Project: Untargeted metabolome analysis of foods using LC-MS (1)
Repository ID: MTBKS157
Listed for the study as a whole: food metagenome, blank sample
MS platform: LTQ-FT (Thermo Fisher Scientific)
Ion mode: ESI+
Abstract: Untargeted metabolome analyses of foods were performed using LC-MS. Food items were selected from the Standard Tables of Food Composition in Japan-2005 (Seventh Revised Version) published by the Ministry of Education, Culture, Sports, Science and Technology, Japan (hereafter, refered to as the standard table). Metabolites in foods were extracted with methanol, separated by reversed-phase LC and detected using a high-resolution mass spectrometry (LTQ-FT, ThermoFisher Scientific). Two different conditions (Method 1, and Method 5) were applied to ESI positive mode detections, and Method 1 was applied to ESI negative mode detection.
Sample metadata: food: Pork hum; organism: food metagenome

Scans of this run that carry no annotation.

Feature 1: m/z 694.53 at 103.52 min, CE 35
mz,intensity
628.52,100
627.47,91
545.42,85
546.39,85
645.45,37
646.38,37
506.51,29
505.39,28
610.56,27
664.43,21

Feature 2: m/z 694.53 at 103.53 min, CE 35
mz,intensity
629.59,100
647.39,47
628.41,33
611.63,26
547.41,26
546.56,25
529.47,14
646.58,13
507.40,12
353.34,11

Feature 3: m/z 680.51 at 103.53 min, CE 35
mz,intensity
645.42,100
367.32,95
423.35,82
612.68,60
627.49,55
613.65,48
545.70,44
505.75,40
636.19,35
425.46,34

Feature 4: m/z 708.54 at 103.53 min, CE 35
mz,intensity
627.52,100
545.46,82
505.40,31
645.48,21
609.45,16
353.35,13
351.32,8
659.53,8
641.62,7
544.83,6

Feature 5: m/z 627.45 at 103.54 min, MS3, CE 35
mz,intensity
609.60,100
277.42,45
553.51,38
323.20,28
293.49,24
535.65,24
275.23,22
183.01,19
353.42,16
259.36,16

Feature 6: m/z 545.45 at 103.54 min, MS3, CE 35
mz,intensity
277.20,100
295.28,37
527.55,26
403.50,10
179.02,9
453.48,9
172.99,7
250.90,6
194.73,5
259.16,5

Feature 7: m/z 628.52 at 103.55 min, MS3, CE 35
mz,intensity
610.43,100
514.55,87
592.67,75
351.34,67
475.30,57
420.10,45
278.37,44
295.28,39
260.34,38
259.41,37

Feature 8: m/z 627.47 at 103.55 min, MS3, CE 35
mz,intensity
609.62,100
189.36,57
329.33,46
511.71,38
379.80,33
277.32,28
275.17,26
495.72,25
501.76,24
229.23,22

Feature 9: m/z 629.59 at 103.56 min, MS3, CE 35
mz,intensity
611.59,100
277.25,53
515.44,52
335.34,41
513.42,36
297.31,29
519.77,18
243.21,18
277.91,17
364.74,17

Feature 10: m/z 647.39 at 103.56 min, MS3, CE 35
mz,intensity
629.63,100
545.56,17
616.09,12
563.48,10
611.53,10
353.51,10
628.92,9
507.43,9
454.22,8
519.64,6

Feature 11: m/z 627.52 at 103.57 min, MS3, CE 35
mz,intensity
277.24,100
609.65,94
591.33,78
501.53,67
322.87,55
259.17,44
529.47,41
553.50,40
331.50,40
293.34,40

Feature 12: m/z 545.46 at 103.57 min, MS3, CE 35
mz,intensity
277.32,100
323.15,15
179.14,13
259.36,12
212.01,10
295.38,8
294.76,8
367.24,8
429.40,7
453.45,6

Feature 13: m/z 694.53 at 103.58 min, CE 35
mz,intensity
628.50,100
546.36,91
627.50,82
545.46,55
506.31,44
646.46,42
505.38,36
645.43,27
610.54,19
527.64,12

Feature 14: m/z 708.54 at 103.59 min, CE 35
mz,intensity
627.47,100
545.38,96
505.33,24
645.54,22
663.50,14
351.20,12
659.69,8
641.43,7
644.62,6
609.54,6

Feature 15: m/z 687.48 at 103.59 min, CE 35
mz,intensity
586.48,100
391.36,84
669.62,71
546.58,58
335.30,56
337.24,51
587.54,44
390.53,43
351.31,40
336.29,40

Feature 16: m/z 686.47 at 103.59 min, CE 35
mz,intensity
391.34,100
335.34,77
389.41,77
373.35,56
585.42,45
599.52,35
572.53,29
545.56,27
667.34,26
586.33,25

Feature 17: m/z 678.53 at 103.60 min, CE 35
mz,intensity
611.52,100
593.45,27
367.17,8
661.36,4

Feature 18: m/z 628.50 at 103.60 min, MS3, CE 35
mz,intensity
277.35,100
610.56,94
592.61,44
273.48,30
331.30,25
512.59,21
278.20,21
366.01,19
296.30,18
535.46,17

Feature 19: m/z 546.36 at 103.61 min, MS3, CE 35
mz,intensity
277.09,100
476.10,87
278.30,78
528.03,46
432.83,45
295.20,44
178.92,36
355.56,34
489.30,31
471.69,28

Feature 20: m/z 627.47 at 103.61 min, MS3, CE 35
mz,intensity
571.45,100
511.49,70
386.93,65
538.37,64
291.48,53
513.10,45
435.42,44
553.49,44
255.08,39
463.45,37

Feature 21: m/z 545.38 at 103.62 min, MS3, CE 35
mz,intensity
277.21,100
527.46,44
429.35,32
295.27,26
241.31,24
445.52,20
291.30,18
163.17,16
231.33,13
199.17,12

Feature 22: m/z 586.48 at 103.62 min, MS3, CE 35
mz,intensity
318.21,100
374.02,6

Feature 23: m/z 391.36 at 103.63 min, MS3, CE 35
mz,intensity
335.24,100
251.21,12
373.56,5

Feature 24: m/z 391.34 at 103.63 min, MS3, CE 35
mz,intensity
335.32,100
291.26,10
261.34,9

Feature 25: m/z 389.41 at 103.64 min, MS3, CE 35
mz,intensity
332.98,100
246.93,21
334.27,19
117.70,17
301.18,12

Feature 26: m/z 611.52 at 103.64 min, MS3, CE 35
mz,intensity
593.55,100
519.57,48
501.25,46
537.30,28
513.60,18
395.42,17
555.57,16
417.34,15
539.43,14
407.47,13

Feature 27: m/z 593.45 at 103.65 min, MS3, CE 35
mz,intensity
439.52,100
423.26,72
411.30,49
407.60,44
517.44,30
395.14,22
519.41,21
335.38,16
361.45,9

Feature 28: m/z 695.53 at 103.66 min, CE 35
mz,intensity
628.55,100
545.49,82
627.52,72
546.43,54
505.38,38
646.36,22
506.45,19
645.43,19
664.60,17
609.79,13

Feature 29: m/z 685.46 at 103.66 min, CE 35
mz,intensity
335.34,100
545.40,99
333.30,83
585.53,82
391.39,81
571.57,80
373.34,80
317.26,73
667.55,56
389.25,40

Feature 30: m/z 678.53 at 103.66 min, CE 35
mz,intensity
611.47,100
593.44,13
629.58,6
423.45,5
660.44,4

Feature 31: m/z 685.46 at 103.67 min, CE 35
mz,intensity
335.37,100
669.71,97
337.34,78
391.41,72
374.52,53
572.33,47
392.41,46
393.36,44
668.64,44
546.46,43

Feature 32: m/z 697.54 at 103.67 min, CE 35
mz,intensity
630.56,100
629.46,47
648.45,36
612.66,28
547.61,12
516.48,11
548.59,11
530.54,10
491.48,10
349.39,8

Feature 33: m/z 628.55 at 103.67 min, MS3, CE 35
mz,intensity
610.63,100
278.29,60
514.41,38
277.20,36
334.20,31
512.59,27
437.36,26
379.57,26
554.35,24
511.33,22

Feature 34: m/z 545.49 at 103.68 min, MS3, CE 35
mz,intensity
277.29,100
295.23,40
179.32,18
241.25,17
235.16,17
355.31,11
365.32,10
161.04,8
509.35,7
282.31,7

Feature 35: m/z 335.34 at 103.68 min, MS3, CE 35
mz,intensity
317.17,100

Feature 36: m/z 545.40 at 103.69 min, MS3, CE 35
mz,intensity
373.37,100
374.39,16
489.32,7

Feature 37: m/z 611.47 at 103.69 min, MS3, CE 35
mz,intensity
593.53,100
537.46,39
519.72,27
214.66,24
515.47,17
239.24,13
553.78,12
541.43,11
495.88,11
223.38,11

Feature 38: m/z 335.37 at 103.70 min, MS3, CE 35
mz,intensity
317.30,100

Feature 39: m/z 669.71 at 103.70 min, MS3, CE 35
mz,intensity
651.97,100
626.45,96
613.78,75
334.31,61
375.11,60
335.48,58
608.57,55
254.21,32
317.55,24
429.40,15

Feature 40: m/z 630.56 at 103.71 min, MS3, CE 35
mz,intensity
612.58,100
546.64,47
277.71,33
553.60,29
244.66,24
556.33,24
280.36,22
390.31,19
331.27,18
502.67,16

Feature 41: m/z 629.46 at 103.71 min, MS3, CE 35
mz,intensity
611.50,100
277.26,29
387.69,20
317.00,17
297.49,17
537.41,16
501.56,13
437.16,10
275.84,6
231.51,4

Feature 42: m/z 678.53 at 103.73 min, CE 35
mz,intensity
611.63,100
629.46,8
593.64,7

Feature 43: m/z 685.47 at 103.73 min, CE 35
mz,intensity
391.40,100
373.35,94
585.55,79
545.48,78
571.45,71
335.34,66
667.47,59
559.63,45
317.26,39
333.31,38

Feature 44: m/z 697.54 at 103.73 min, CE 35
mz,intensity
630.47,100
629.54,81
611.56,45
612.42,45
648.27,37
530.56,23
491.57,19
548.47,17
647.53,15
335.43,14

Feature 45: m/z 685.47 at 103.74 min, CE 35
mz,intensity
391.11,100
335.37,87
337.34,71
668.89,62
351.33,60
575.50,46
393.43,44
407.39,43
392.19,39
375.36,37

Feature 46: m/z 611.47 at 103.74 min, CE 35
mz,intensity
593.55,100
519.49,39
537.65,22
575.62,12
501.62,11
248.12,9
537.03,9
367.42,7
435.48,7
553.75,7

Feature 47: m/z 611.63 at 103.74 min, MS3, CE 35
mz,intensity
593.52,100
537.69,46
501.79,33
519.45,30
483.32,27
503.55,27
223.32,26
433.78,24
353.36,20
575.50,19

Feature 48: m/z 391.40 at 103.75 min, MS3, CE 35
mz,intensity
335.31,100
251.28,26
336.22,11

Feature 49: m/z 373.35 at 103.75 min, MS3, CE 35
mz,intensity
317.16,100

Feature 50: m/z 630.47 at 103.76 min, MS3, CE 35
mz,intensity
612.73,100
612.05,90
277.35,65
335.49,64
538.70,57
243.36,53
338.58,50
206.06,45
337.49,45
186.05,45

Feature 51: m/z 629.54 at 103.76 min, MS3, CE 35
mz,intensity
611.49,100
431.15,27
473.30,14
531.54,12
233.21,11
349.31,5

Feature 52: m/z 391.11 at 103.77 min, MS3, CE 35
mz,intensity
335.60,100
334.50,42
317.29,11

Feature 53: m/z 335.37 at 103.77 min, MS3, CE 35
mz,intensity
193.67,100
223.28,64
219.19,44

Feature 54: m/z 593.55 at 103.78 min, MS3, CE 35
mz,intensity
519.52,100
575.47,96
557.75,67
393.39,51
505.31,46
552.14,30
523.76,27
501.40,22
367.09,20
355.59,18

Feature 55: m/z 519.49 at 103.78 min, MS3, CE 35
mz,intensity
501.48,100
379.27,14
375.82,12
463.78,9
407.48,9
363.69,8
279.26,8
431.14,8
393.47,7
377.37,6

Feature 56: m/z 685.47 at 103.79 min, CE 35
mz,intensity
391.35,100
585.51,69
571.49,66
667.57,50
545.54,47
373.34,39
335.38,35
317.30,35
572.53,28
559.52,25

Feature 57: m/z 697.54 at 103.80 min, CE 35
mz,intensity
630.62,100
629.55,80
647.45,36
612.55,29
611.53,25
648.45,20
547.45,17
529.74,17
353.06,16
665.81,15

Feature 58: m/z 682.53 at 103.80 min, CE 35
mz,intensity
629.51,100
533.23,57
665.34,53
633.24,51
646.98,49
647.69,47
578.25,45
507.59,39
340.89,35
369.24,35

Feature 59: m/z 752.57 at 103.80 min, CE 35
mz,intensity
333.32,100
335.43,80
703.38,73
685.68,66
253.23,47
284.23,32
505.31,26
229.14,26
587.39,24
275.21,23

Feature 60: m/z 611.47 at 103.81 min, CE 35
mz,intensity
593.47,100
519.63,58
537.58,29
575.52,15
501.44,13
463.46,10
557.57,7
451.44,7
555.69,7
431.56,6
